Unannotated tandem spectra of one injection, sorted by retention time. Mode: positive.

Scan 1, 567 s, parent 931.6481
strong (>30%): 931.6429
medium (5-30%): 928.1600 928.6504 929.1600 929.6743
weak (<5%): 87.0462 505.3388 679.4715 737.5024 795.5551 844.5856 845.0790 928.7270 929.5587

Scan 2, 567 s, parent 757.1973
strong (>30%): 99.0800 117.0907 157.1225 175.1315 247.8298 305.8730 389.2554 409.2681 438.2846 447.2929 554.3745 621.4199 679.4635 737.5042

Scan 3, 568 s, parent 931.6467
strong (>30%): 931.6485
medium (5-30%): 117.0900 929.1722 929.6782
weak (<5%): 81.0317 99.0801 101.0700 186.1230 302.2106 622.4170 679.4558 680.4514 928.1491 928.6658

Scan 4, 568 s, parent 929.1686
strong (>30%): 621.4167 929.1741
medium (5-30%): 99.0849 115.0756 117.0926 175.1335 313.2003 447.2979 503.3203 679.4686 737.5065 845.5786 926.6866 927.6340

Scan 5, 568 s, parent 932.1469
strong (>30%): 932.1510
medium (5-30%): 929.1639 929.6716 930.1698 930.6453
weak (<5%): 87.0435 117.0920 389.2508 447.2888 563.3726 621.4223 795.5466 928.1562 928.6738

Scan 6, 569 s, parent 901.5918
strong (>30%): 901.5998
medium (5-30%): 87.0434 878.6002 879.0877 879.5956 899.1169 899.6231
weak (<5%): 99.0813 157.1218 233.1753 447.2937 505.3267 621.4119 679.4542

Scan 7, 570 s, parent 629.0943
strong (>30%): 629.0963
medium (5-30%): 117.0891 215.1436 267.1759 447.2869
weak (<5%): 81.0314 175.1322 186.1219 233.1722 244.1678 247.8317 273.1913 621.4236 627.4279

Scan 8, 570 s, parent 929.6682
strong (>30%): 929.6705
medium (5-30%): 117.0901 389.2484 447.2940 503.3186 505.3360 563.3787 621.4207 679.4562 737.5046 795.5453 853.5925 926.6760 928.1600

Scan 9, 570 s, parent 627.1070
strong (>30%): 117.0903 215.1440 244.1681 247.8303 267.1766 273.1840 305.8739 306.2069 389.2510 447.2937 467.3089 505.3382 563.3743 621.4168

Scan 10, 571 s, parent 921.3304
strong (>30%): 115.0964 117.1130 175.1653 186.1588 233.2201 244.2139 273.2384 302.2653 331.2899 563.4821 621.5349 916.7969 917.2950 917.8012

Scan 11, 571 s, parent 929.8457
strong (>30%): 929.8468
medium (5-30%): 117.1115 175.1637 389.3238 505.4266 563.4800 621.5380 679.5897 737.6437 795.6925 853.7507 926.8623 927.3682 928.3384

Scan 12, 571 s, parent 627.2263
strong (>30%): 81.0462 117.1129 175.1649 186.1583 215.1853 247.8753 267.2301 306.2656 380.3138 389.3205 447.3781 563.4800 621.5397 627.2256

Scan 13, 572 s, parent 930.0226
strong (>30%): 930.0225
medium (5-30%): 117.1348 175.1992 389.4016 447.4629 505.5296 563.5891 621.6537 679.7162 737.7821 795.8468 927.0420 927.5438 928.5086

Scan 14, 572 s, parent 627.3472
strong (>30%): 99.1169 115.1183 117.1376 186.1968 267.2777 273.2895 286.9659 389.3983 409.4208 447.4618 505.5252 525.5492 563.5890 621.6559

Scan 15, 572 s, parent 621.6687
strong (>30%): 99.1179 117.1342 175.2011 247.9247 267.2777 380.3922 389.3982 409.4198 447.4632 505.5273 563.5893 619.3152 619.6071 619.6487

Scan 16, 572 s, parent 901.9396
strong (>30%): 901.9410
medium (5-30%): 87.0766 203.2057 878.9315 879.4416 899.4661 899.9622
weak (<5%): 81.0614 99.1186 115.1180 117.1348 879.9274 897.9905 900.2788

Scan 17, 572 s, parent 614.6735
strong (>30%): 87.0766 108.1267 115.1204 117.1352 137.1571 175.1992 186.1937 215.2305 233.2622
medium (5-30%): 81.0610 157.1721 291.3211 505.5269 611.6215

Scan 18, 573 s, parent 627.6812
strong (>30%): 81.0631 99.1184 117.1345 215.2251 233.2609 247.9226 267.2800 409.4195 438.4527 447.4644 505.5277 563.5819 621.6535 627.6813

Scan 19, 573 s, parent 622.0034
strong (>30%): 81.0620 117.1358 186.1947 247.9232 267.2781 302.3196 380.3881 389.3981 438.4537 467.4891 563.5869 618.9849 619.6045 619.6741

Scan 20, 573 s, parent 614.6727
strong (>30%): 81.0603 87.0765 99.1183 108.1271 115.1192 117.1359 137.1593 166.1910 175.2007 195.8772 233.2614 611.6237
medium (5-30%): 101.1339 215.2196

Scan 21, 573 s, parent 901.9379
strong (>30%): 899.9660 901.9424
medium (5-30%): 87.0766 878.9271 879.4309 899.4662
weak (<5%): 229.2290 258.2597 264.2816 841.9019 842.2365 879.9381 898.9927 899.6105

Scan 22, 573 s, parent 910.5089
strong (>30%): 87.0770 115.1186 117.1348 157.1822 175.2001 233.2630 291.3284
medium (5-30%): 99.1184 101.1336 204.2289 262.2957 320.3571 349.3889 407.4550

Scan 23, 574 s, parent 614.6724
strong (>30%): 87.0755 99.1166 108.1260 117.1348 137.1581 166.1901 175.1993 186.1937 233.2644
medium (5-30%): 81.0627 115.1166 157.1810 215.2279 389.4010

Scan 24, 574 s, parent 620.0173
strong (>30%): 81.0607 99.1179 117.1353 233.2626 247.9250 273.2918 331.3384 380.3930 389.3976 409.4185 438.4564 447.4611 467.4888 505.5260

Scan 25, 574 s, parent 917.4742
strong (>30%): 99.1179 117.1341 175.1990 233.2637 244.2595 273.2907 447.4651 505.5289 563.5899 621.6527 679.7169 737.7801 795.8453 917.4719

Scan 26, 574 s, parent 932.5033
strong (>30%): 932.5028
medium (5-30%): 929.5242 930.0268 930.5262
weak (<5%): 117.1357 447.4636 505.5280 563.5892 621.6536 679.7173 737.7794 738.7891 795.8475 853.9101

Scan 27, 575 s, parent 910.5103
strong (>30%): 87.0771 101.1347 108.1277 115.1188 117.1342 157.1819 175.1987 233.2640 262.2969 291.3266
medium (5-30%): 99.1179 176.2043 204.2294 349.3890

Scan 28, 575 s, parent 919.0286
strong (>30%): 101.1342 117.1353 175.1984 215.2264 244.2596 273.2913 447.4667 563.5922 621.6572 679.7171 737.7857 795.8433 916.9758 917.4756

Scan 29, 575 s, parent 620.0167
strong (>30%): 81.0615 117.1357 233.2624 247.9262 267.2787 331.3370 351.3560 380.3952 389.3985 409.4205 438.4559 447.4651 467.4896 505.5272

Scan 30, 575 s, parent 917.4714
strong (>30%): 99.1182 117.1342 175.1994 233.2621 244.2596 273.2910 302.3231 447.4639 505.5265 621.6571 679.7245 737.7834 795.8455 917.4729

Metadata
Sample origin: Homo sapiens
Acquired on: maXis
Material: feces
Dataset: Danone fermentation study
Tags: fecal, fermentation, fermented foods
Accession: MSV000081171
